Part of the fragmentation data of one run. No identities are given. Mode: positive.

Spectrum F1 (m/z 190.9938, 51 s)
mz,intensity
80.9431,17
100.0776,16
116.9636,31
119.0478,16
125.9703,25
125.9865,25
126.9496,18
130.0552,19
130.0863,39
139.9857,28
143.9962,16
144.9617,21
149.9658,23
150.9662,15
154.9744,16
167.9765,100
168.0166,15
168.9819,22
169.9809,33
173.0822,16
187.0134,20
190.9917,15

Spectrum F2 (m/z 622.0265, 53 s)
mz,intensity
190.9678,16
204.0112,22
227.9277,39
246.9247,16
248.9142,18
253.9376,23
289.9499,19
320.2080,18
322.7782,17
323.2356,23
349.8892,18
360.2476,16
379.8195,18
393.9666,16
394.8836,19
398.8959,26
455.9742,16
476.0245,26
476.0592,17
518.7996,19
540.0056,19
622.0252,100

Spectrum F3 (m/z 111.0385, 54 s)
mz,intensity
79.0159,27
88.0198,100
90.0076,29
96.0065,65
97.0291,45
98.0178,39
99.0110,85
100.0317,37
107.8733,16
108.9726,7

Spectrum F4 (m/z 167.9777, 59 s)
mz,intensity
84.9600,45
89.0636,35
105.9762,14
109.9424,22
116.9683,23
121.9772,27
125.9842,22
126.9499,52
126.9765,23
127.9555,25
130.9642,18
139.9857,23
140.1128,22
143.9704,31
146.9822,22
149.9669,40
151.0376,20
151.0970,38
156.0435,16
157.0186,29
164.0082,16
167.9778,100

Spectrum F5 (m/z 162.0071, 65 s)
mz,intensity
97.9945,56
116.9727,50
124.0479,52
125.9875,64
128.0501,60
138.9933,57
139.9882,100
143.9991,25
144.9885,10
145.1083,59
150.9791,49
151.0708,56
159.0708,47
160.0804,48
162.0078,44

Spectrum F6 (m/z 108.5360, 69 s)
mz,intensity
87.0028,100
97.0303,96
99.1055,17

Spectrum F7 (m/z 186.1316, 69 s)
mz,intensity
84.9612,27
96.0886,22
98.9887,29
115.9746,21
119.9746,25
121.0652,24
125.9838,38
127.0944,29
131.9692,21
143.9928,27
145.0001,27
145.1080,27
156.9610,24
159.0051,21
161.9747,21
163.1162,100
175.9821,21
181.0183,25
181.1253,20
181.9477,27
182.1274,20
186.1291,42

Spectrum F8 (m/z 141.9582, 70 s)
mz,intensity
77.0086,5
82.0254,78
97.9667,26
97.9903,55
100.0379,55
117.9700,43
118.0327,68
123.9678,75
126.0485,50
126.9586,32
128.9851,39
130.9912,51
139.9820,100

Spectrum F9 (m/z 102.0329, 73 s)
mz,intensity
79.0168,100
84.9608,64
88.0221,67
88.0551,19
91.0257,28
96.9463,34
97.0286,89

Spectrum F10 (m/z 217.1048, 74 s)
mz,intensity
95.0490,14
125.9886,23
127.0912,15
143.9991,16
147.9868,12
153.0701,21
158.9254,21
172.0955,13
175.0028,21
181.9241,21
189.0971,24
194.9444,17
194.9709,15
195.9966,12
198.0450,21
213.0849,13
217.1054,100

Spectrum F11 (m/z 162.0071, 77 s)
mz,intensity
81.0651,40
110.0426,32
126.0467,57
128.0546,40
137.9888,50
138.9856,48
139.9825,100
141.0984,4
143.9943,34
144.9933,44
151.8060,23
162.0106,13

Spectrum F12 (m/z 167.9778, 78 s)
mz,intensity
84.9571,39
98.9574,20
100.9531,21
110.0051,21
116.9706,22
121.9735,30
124.9733,27
125.9863,22
126.0244,21
126.9487,29
128.0141,15
131.9331,4
139.9812,13
144.9622,29
144.9982,19
149.9646,33
162.0072,21
167.9784,100

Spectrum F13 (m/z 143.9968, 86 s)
mz,intensity
84.9597,42
98.0180,42
102.0145,35
103.0634,39
104.0080,46
122.0144,55
125.9883,34
137.9116,51
143.9967,100

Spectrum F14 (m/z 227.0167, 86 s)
mz,intensity
83.0208,97
97.0676,83
99.9784,8
113.0895,72
114.0913,92
114.1428,12
140.0798,73
143.9559,92
153.0650,100
157.0957,93
157.9891,72
162.0052,73
167.0417,68
182.0016,75
185.9848,75
204.9675,52
208.7966,8
209.9848,55

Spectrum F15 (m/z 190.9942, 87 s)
mz,intensity
80.9470,25
87.0449,22
98.9573,12
105.9742,13
107.9564,18
116.9640,14
119.0493,16
120.9780,17
125.9863,17
132.9902,15
139.9814,36
140.9755,15
141.9782,20
144.9561,14
145.9596,17
149.9675,14
157.1557,15
166.9808,42
167.9770,100
168.9781,21
179.9957,18
190.9909,12

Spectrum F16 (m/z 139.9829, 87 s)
mz,intensity
80.9416,8
81.9464,7
82.0244,19
84.9541,8
93.0725,7
98.1244,2
98.9547,22
107.0144,9
108.0225,10
115.9706,8
116.9663,21
117.9682,12
121.9706,8
122.9718,9
128.9877,5
131.8759,5
139.9835,100

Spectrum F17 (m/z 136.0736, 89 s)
mz,intensity
133.2631,6
136.0739,100

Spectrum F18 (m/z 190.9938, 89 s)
mz,intensity
99.9546,11
105.9741,14
116.9640,5
126.9611,15
136.9444,24
139.9832,14
140.0399,8
143.9990,9
144.9645,12
149.9539,27
149.9683,11
151.9798,14
155.9715,9
162.0130,16
164.1151,16
166.9840,30
167.9757,100
168.9669,14
168.9858,14
169.9789,10
174.1069,11

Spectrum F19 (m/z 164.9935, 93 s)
mz,intensity
84.9594,69
106.0251,84
114.9683,67
124.0874,69
128.9422,62
131.0765,69
139.9784,63
140.9894,85
141.9803,51
142.9628,67
147.9773,100
149.0748,63
151.0398,49

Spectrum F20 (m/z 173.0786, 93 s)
mz,intensity
87.0447,29
88.0083,16
112.0494,14
114.0923,61
132.0017,16
144.9834,21
145.0001,7
150.0133,26
154.9647,14
161.0676,27
173.0790,100

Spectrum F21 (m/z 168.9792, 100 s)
mz,intensity
97.0676,18
98.9523,61
116.9681,50
120.8707,47
126.9484,62
127.9486,28
134.0122,31
137.9162,16
139.9856,41
140.9871,36
144.9588,100
144.9763,13
144.9930,9
146.0075,45
146.9507,52
149.9657,39
151.9610,55
155.0094,19
156.8341,8
156.9412,10
168.9784,45

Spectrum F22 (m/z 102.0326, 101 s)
mz,intensity
79.0164,76
83.0515,10
88.0221,100
97.0275,34
100.0062,9

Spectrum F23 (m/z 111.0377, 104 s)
mz,intensity
79.0207,27
79.0828,5
87.0026,46
88.0211,100
96.9870,16
97.0251,28
98.0177,21
99.0114,21
99.8906,5
99.9463,18

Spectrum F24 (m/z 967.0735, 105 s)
mz,intensity
250.9092,18
271.8364,45
317.9752,16
416.9419,35
549.7862,28
563.9501,25
564.8192,24
566.9711,35
611.8966,54
620.7365,35
677.9823,45
708.6470,21
737.8067,25
789.9684,19
790.6783,25
790.9802,23
814.8094,24
847.7742,21
871.0291,25
918.2838,29
922.0142,100
923.0150,27

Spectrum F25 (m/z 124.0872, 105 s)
mz,intensity
91.0274,81
94.0241,62
100.0287,100
124.0879,75

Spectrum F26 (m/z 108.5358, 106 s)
mz,intensity
77.9977,90
84.9577,69
87.0014,81
87.0486,38
88.0196,83
97.9925,72
98.0113,100

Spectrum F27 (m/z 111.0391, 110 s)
mz,intensity
79.0159,22
82.0184,29
87.0051,27
88.0223,100
90.9479,17
96.0049,26
97.0255,20
98.0279,26
99.0115,32
109.0321,23

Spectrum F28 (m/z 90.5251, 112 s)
mz,intensity
79.0151,100
88.0233,89
88.1371,24
88.5520,17
88.8328,19
90.5236,46

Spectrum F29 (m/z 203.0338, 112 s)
mz,intensity
101.9562,16
117.9788,20
121.1025,21
130.0805,11
139.9819,25
142.9415,13
143.9955,25
162.0077,100
162.9962,24
164.1583,27
170.1187,18
177.1844,6
180.0195,25
180.9998,18
181.0212,31
181.1122,35
186.9594,17
187.0029,19
193.1979,27
203.0308,19

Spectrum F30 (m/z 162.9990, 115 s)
mz,intensity
84.9742,19
97.9886,27
109.9862,19
121.9685,10
122.0212,15
123.0578,21
125.9640,11
125.9863,13
138.9902,21
139.9810,100
140.0211,24
140.0377,19
140.9791,14
141.0039,14
143.0439,23
143.9919,9
145.0004,18
146.1038,17
146.9365,11
160.9872,24

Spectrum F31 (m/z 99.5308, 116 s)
mz,intensity
79.0179,43
87.0022,42
88.0225,100
91.0275,11
97.0261,62
97.9924,47

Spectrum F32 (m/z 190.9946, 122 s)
mz,intensity
83.9766,29
88.0757,22
105.0369,16
105.9579,16
106.0889,15
113.0602,14
119.0505,17
130.0859,26
139.9805,52
144.9575,14
149.9659,35
160.0277,16
166.9814,21
167.0035,27
167.9772,100
168.0251,21
168.9816,39
169.0188,24
169.9869,23
172.0956,20
174.9503,20
179.9158,12

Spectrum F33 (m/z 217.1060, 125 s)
mz,intensity
116.9619,9
121.0655,14
158.0993,21
172.0564,15
175.9642,11
176.9360,11
177.1080,15
177.9861,15
183.8654,3
186.9298,11
194.9432,11
198.0478,14
198.9694,12
205.1301,16
217.1063,100

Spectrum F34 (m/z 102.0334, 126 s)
mz,intensity
79.0175,79
82.0240,33
84.9579,25
88.0225,100
90.0855,8

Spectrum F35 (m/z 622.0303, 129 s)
mz,intensity
191.9709,15
223.9351,18
246.9174,18
248.9805,30
269.9389,14
271.9951,15
311.9468,20
331.9646,17
334.9380,16
353.9576,14
391.9728,14
398.8742,21
411.9817,14
419.8517,16
505.0528,15
517.3423,17
520.4900,15
523.9475,16
540.0100,25
541.8879,16
565.4885,16
622.0308,100

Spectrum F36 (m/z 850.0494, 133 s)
mz,intensity
248.9168,13
328.9743,12
348.9803,11
358.9373,15
359.9550,15
375.7715,12
455.8405,15
526.5198,17
549.8848,13
560.9661,13
563.9764,11
564.9663,11
634.2836,13
692.9272,19
695.0432,14
726.3925,15
746.0661,18
807.9977,100
808.0692,17
809.0179,22
811.9130,12
850.0443,29

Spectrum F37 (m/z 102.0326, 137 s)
mz,intensity
78.9308,10
79.0161,49
84.9618,10
88.0218,100
91.0291,17
91.9972,12
97.0277,60
98.0255,11
100.0300,26

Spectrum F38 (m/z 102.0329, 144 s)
mz,intensity
75.0065,18
79.0177,37
84.9575,16
88.0225,100
89.0239,17
97.0265,61
100.0299,14

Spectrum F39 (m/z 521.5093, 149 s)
mz,intensity
160.9862,57
165.9966,32
198.8755,44
246.9215,64
250.9429,41
275.8987,29
285.0482,5
297.8708,5
304.8044,35
312.7838,36
314.1707,44
331.2267,47
342.9214,28
396.9049,21
411.9295,24
431.0554,43
463.3396,12
493.9178,21
498.4865,100
507.4863,38
509.7595,36
518.8809,22

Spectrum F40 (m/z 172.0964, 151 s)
mz,intensity
87.0439,59
88.0473,5
110.9533,20
114.0936,66
125.9835,12
130.9659,23
131.9256,24
132.0124,26
144.9567,30
149.9419,33
150.0136,31
154.9471,29
154.9644,38
172.0938,100

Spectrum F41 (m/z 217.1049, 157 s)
mz,intensity
123.1127,12
133.9248,17
158.0790,14
169.9835,13
172.0952,11
173.0040,17
178.0614,15
192.9989,12
194.9455,13
194.9872,10
198.9970,10
201.1174,10
211.9570,10
215.0858,7
217.1050,100

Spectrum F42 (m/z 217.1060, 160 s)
mz,intensity
111.0752,15
113.9878,14
133.9617,17
136.8792,2
151.9455,19
158.0826,32
166.9853,11
169.0159,14
174.9764,20
175.0000,18
176.9385,20
177.9794,15
192.9798,21
194.9430,13
199.1319,18
199.9464,12
214.9345,2
217.1039,100

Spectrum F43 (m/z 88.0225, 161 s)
mz,intensity
79.0194,100

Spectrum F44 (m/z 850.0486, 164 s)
mz,intensity
228.9153,25
236.9642,20
299.9279,23
321.9266,20
328.9743,19
357.9661,26
359.9474,46
371.1800,22
453.0390,20
456.9406,33
482.0011,19
545.8361,21
620.7471,25
635.9722,20
675.9966,18
680.0657,25
712.8193,25
795.2252,25
807.9916,100
808.9971,19
810.0445,19
850.0507,37

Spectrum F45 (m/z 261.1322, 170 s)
mz,intensity
101.0548,47
143.9936,100
146.0339,58
160.9930,71
161.9824,53
174.1041,52
178.9965,53
189.0175,45
202.1083,41
216.0141,70
218.9373,52
220.9393,44
221.0073,52
221.0280,59
233.0519,51
234.1702,45
234.9832,50
238.1911,71
242.0761,59
243.1228,53
245.1389,70
256.9575,42

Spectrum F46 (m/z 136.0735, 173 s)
mz,intensity
84.0310,4
109.0664,63
116.0004,43
117.0176,28
119.0198,64
126.9812,15
136.0718,100

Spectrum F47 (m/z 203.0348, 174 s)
mz,intensity
84.9558,42
101.9502,60
142.9961,13
143.9930,100
144.0107,40
147.0978,59
156.0781,46
160.0046,51
161.0021,43
162.0065,92
168.0556,49
171.0145,39
180.0177,80
180.0941,45
181.0051,54
181.9479,48
197.0024,26

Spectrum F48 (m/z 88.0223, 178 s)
mz,intensity
79.0159,100
81.0650,12

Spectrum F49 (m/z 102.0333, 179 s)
mz,intensity
79.0173,54
81.0560,6
84.9594,8
85.0273,14
88.0221,100
91.0277,13
92.0318,16
97.0301,14

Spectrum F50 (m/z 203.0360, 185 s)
mz,intensity
81.0651,35
98.9850,38
101.9483,58
130.0081,32
142.9559,54
143.9967,100
144.0563,49
144.9214,13
144.9933,27
152.0240,46
155.9790,40
162.0083,86
162.0459,49
164.9977,53
169.0807,55
175.0791,46
180.0171,47
181.0723,9
184.0190,70
184.1404,39
185.0832,35
187.1337,39

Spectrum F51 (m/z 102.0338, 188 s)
mz,intensity
79.0167,100
84.9613,38
88.0215,50
91.0275,13
96.9912,10
97.0273,48
98.0219,16
100.0327,41

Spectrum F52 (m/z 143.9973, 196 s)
mz,intensity
84.9607,100
101.9562,60
104.0122,60
118.9612,56
121.9674,51
122.0187,40
125.9880,74
126.9923,58
139.9832,48
141.0461,58
143.9972,44

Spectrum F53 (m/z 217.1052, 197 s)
mz,intensity
81.0650,12
100.9929,15
125.9862,10
143.9965,14
158.0817,26
160.0299,12
162.0078,14
166.9878,13
169.1141,1
176.0668,10
183.1971,1
188.0594,5
188.9164,6
195.0872,18
200.1291,12
201.0639,17
217.1061,100

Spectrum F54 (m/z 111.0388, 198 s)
mz,intensity
87.0023,57
88.0208,100
91.0258,58
94.0630,37
96.0090,47
97.0256,56
99.0114,55
100.0840,27
108.8487,19
109.0313,69

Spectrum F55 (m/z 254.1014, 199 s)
mz,intensity
85.1008,26
87.0413,19
97.9926,28
158.0643,25
169.9531,18
170.9915,23
172.0987,100
173.1036,21
176.9704,21
188.9659,26
194.9899,27
195.0959,27
213.0182,20
215.9854,26
219.2114,22
223.1261,26
224.8341,20
233.0675,20
236.9382,19
239.0392,28
239.1479,42
254.1035,55

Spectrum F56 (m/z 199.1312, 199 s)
mz,intensity
106.0643,28
110.0134,33
113.0961,19
115.9792,28
133.9849,20
139.9788,10
141.0488,15
155.8872,2
156.1389,57
156.9390,16
157.9894,31
159.9723,26
162.9940,17
169.9920,15
176.9757,22
183.1506,22
194.0088,31
194.9737,26
196.2250,13
199.1328,100

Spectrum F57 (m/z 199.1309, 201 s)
mz,intensity
89.0636,10
98.9731,9
109.0603,3
117.9336,5
122.0958,4
133.9618,1
133.9894,8
134.9739,10
154.9106,9
156.1372,22
157.1058,9
159.9671,6
170.9731,12
172.0250,10
174.9738,9
175.9772,8
181.9937,11
183.1498,26
183.2162,2
199.1317,100

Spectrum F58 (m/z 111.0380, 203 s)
mz,intensity
77.9977,27
79.0159,26
87.0043,32
88.0222,100
97.0246,34
99.0146,31
106.0314,28

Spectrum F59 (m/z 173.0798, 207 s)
mz,intensity
87.0464,33
104.0079,20
110.1087,8
113.9408,20
114.0919,34
119.0825,24
125.9769,39
132.0033,31
140.0135,12
142.0487,25
147.0709,29
149.9444,23
150.0142,57
150.0735,34
151.9817,23
153.0744,26
159.9791,38
162.0099,27
169.0516,21
173.0801,100

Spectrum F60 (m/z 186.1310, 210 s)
mz,intensity
84.9541,16
97.8607,12
97.9945,33
99.0628,63
125.9833,26
127.0967,27
128.0973,28
143.0416,49
143.9967,11
145.1028,45
145.9285,20
145.9453,31
149.9523,20
162.0072,24
163.0675,17
163.1155,75
164.0414,23
164.1152,58
166.9777,25
181.1251,75
181.9536,24
186.1313,100

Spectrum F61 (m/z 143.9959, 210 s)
mz,intensity
84.9609,55
100.1337,4
101.9524,58
104.0108,52
109.0998,25
116.0006,52
121.9597,11
122.0202,36
125.9976,42
126.9500,30
143.9969,100

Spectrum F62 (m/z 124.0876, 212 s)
mz,intensity
107.0474,15
124.0863,100

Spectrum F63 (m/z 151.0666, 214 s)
mz,intensity
90.9744,60
111.0103,63
122.0540,66
132.0060,100
132.9672,46

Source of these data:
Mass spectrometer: maXis
Study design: Skin swabs from Hadza people and from chimpanzees, plus environmental items such as repellents, were profiled by untargeted LC-MS/MS. The design compares skin of different body sites and species against control blanks.
Run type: blank
Method: C18 reversed-phase, positive mode, maXis
Dataset: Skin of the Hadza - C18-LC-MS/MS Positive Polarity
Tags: food, honey, plants, environment
